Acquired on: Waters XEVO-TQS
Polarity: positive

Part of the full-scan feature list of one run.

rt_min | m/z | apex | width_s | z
0.25 | 487.714 | 2.5e7 | 122 | -
0.25 | 460.242 | 2.4e7 | 120 | -
0.25 | 461.124 | 1.3e7 | 112 | -
0.28 | 239.464 | 6.6e6 | 18 | -
0.32 | 472.340 | 5.6e6 | 12 | -
0.32 | 472.277 | 5.1e6 | 32 | -
0.35 | 457.533 | 2.1e7 | 116 | -
0.35 | 348.152 | 5.5e6 | 14 | -
0.35 | 367.936 | 5.3e6 | 22 | -
0.42 | 363.022 | 1.0e7 | 94 | -
0.42 | 55.923 | 5.6e6 | 22 | -
0.45 | 305.622 | 2.5e7 | 128 | -
0.45 | 55.986 | 6.0e6 | 18 | -
0.45 | 55.860 | 5.4e6 | 10 | -
0.49 | 367.999 | 5.6e6 | 26 | -
0.49 | 373.607 | 5.3e6 | 10 | -
0.59 | 363.463 | 6.4e6 | 12 | -
0.65 | 354.957 | 5.6e6 | 10 | -
0.82 | 305.559 | 3.8e7 | 118 | -
0.82 | 388.036 | 3.6e7 | 126 | -
0.82 | 334.605 | 3.3e7 | 128 | 2
0.82 | 362.581 | 2.9e7 | 128 | 2
0.82 | 90.640 | 2.8e7 | 40 | -
0.82 | 90.955 | 2.6e7 | 40 | -
0.82 | 90.766 | 2.6e7 | 38 | -
0.82 | 334.668 | 2.5e7 | 118 | 2
0.82 | 459.990 | 2.5e7 | 120 | -
0.82 | 91.018 | 2.5e7 | 42 | -
0.82 | 90.577 | 2.4e7 | 40 | -
0.82 | 90.892 | 2.4e7 | 110 | -
0.82 | 90.703 | 2.4e7 | 40 | -
0.82 | 325.721 | 2.3e7 | 124 | -
0.82 | 485.571 | 2.3e7 | 44 | -
0.82 | 91.081 | 2.2e7 | 106 | -
0.82 | 325.658 | 2.1e7 | 56 | -
0.82 | 90.829 | 2.1e7 | 106 | -
0.82 | 362.644 | 2.0e7 | 120 | -
0.82 | 401.834 | 2.0e7 | 48 | -
0.82 | 90.514 | 2.0e7 | 40 | -
0.82 | 402.023 | 1.9e7 | 116 | -
0.82 | 402.338 | 1.8e7 | 54 | -
0.82 | 334.731 | 1.8e7 | 122 | -
0.82 | 402.212 | 1.8e7 | 116 | -
0.82 | 402.149 | 1.8e7 | 116 | -
0.82 | 401.897 | 1.8e7 | 54 | -
0.82 | 91.144 | 1.8e7 | 106 | -
0.82 | 346.199 | 1.8e7 | 112 | -
0.82 | 306.189 | 1.8e7 | 114 | -
0.82 | 402.086 | 1.8e7 | 116 | -
0.82 | 90.451 | 1.7e7 | 90 | -
0.82 | 91.207 | 1.7e7 | 106 | -
0.82 | 346.010 | 1.7e7 | 116 | -
0.82 | 401.960 | 1.7e7 | 116 | -
0.82 | 346.136 | 1.7e7 | 122 | -
0.82 | 362.707 | 1.6e7 | 114 | 2
0.82 | 345.947 | 1.6e7 | 116 | -
0.82 | 306.315 | 1.5e7 | 120 | -
0.82 | 401.708 | 1.5e7 | 104 | -
0.82 | 345.758 | 1.4e7 | 112 | -
0.82 | 335.298 | 1.4e7 | 118 | -
0.82 | 334.920 | 1.4e7 | 116 | -
0.82 | 335.235 | 1.3e7 | 116 | -
0.82 | 401.645 | 1.3e7 | 46 | -
0.82 | 334.857 | 1.3e7 | 110 | -
0.82 | 345.695 | 1.2e7 | 110 | -
0.82 | 91.270 | 1.2e7 | 40 | -
0.82 | 389.170 | 1.2e7 | 102 | -
0.82 | 362.833 | 1.2e7 | 94 | -
0.82 | 388.666 | 1.2e7 | 116 | -
0.82 | 335.361 | 1.2e7 | 106 | -
0.82 | 90.388 | 1.1e7 | 32 | -
0.82 | 388.855 | 1.1e7 | 94 | -
0.82 | 363.337 | 1.1e7 | 54 | -
0.82 | 306.441 | 1.0e7 | 106 | -
0.82 | 374.363 | 8.9e6 | 80 | -
0.82 | 373.796 | 8.6e6 | 86 | -
0.85 | 414.877 | 1.7e7 | 8 | -
0.85 | 305.748 | 1.7e7 | 124 | -
0.85 | 414.751 | 1.6e7 | 6 | -
0.85 | 388.981 | 1.2e7 | 100 | -
0.85 | 373.733 | 7.6e6 | 74 | -
0.99 | 227.870 | 4.6e7 | 6 | -
0.99 | 228.122 | 4.6e7 | 6 | -
0.99 | 227.744 | 4.5e7 | 6 | -
0.99 | 227.681 | 4.5e7 | 6 | -
0.99 | 227.807 | 4.4e7 | 6 | -
0.99 | 228.059 | 4.4e7 | 6 | -
0.99 | 227.618 | 4.3e7 | 6 | -
0.99 | 227.555 | 4.2e7 | 6 | -
0.99 | 228.185 | 3.5e7 | 6 | -
0.99 | 245.071 | 3.5e7 | 16 | -
0.99 | 227.492 | 3.4e7 | 6 | -
0.99 | 244.882 | 3.4e7 | 18 | 2
0.99 | 244.756 | 3.3e7 | 18 | -
0.99 | 244.945 | 3.3e7 | 18 | -
0.99 | 244.819 | 3.2e7 | 18 | 2
0.99 | 245.008 | 3.2e7 | 18 | -
0.99 | 245.134 | 3.2e7 | 16 | -
0.99 | 245.197 | 3.1e7 | 16 | -
0.99 | 244.693 | 3.0e7 | 18 | -
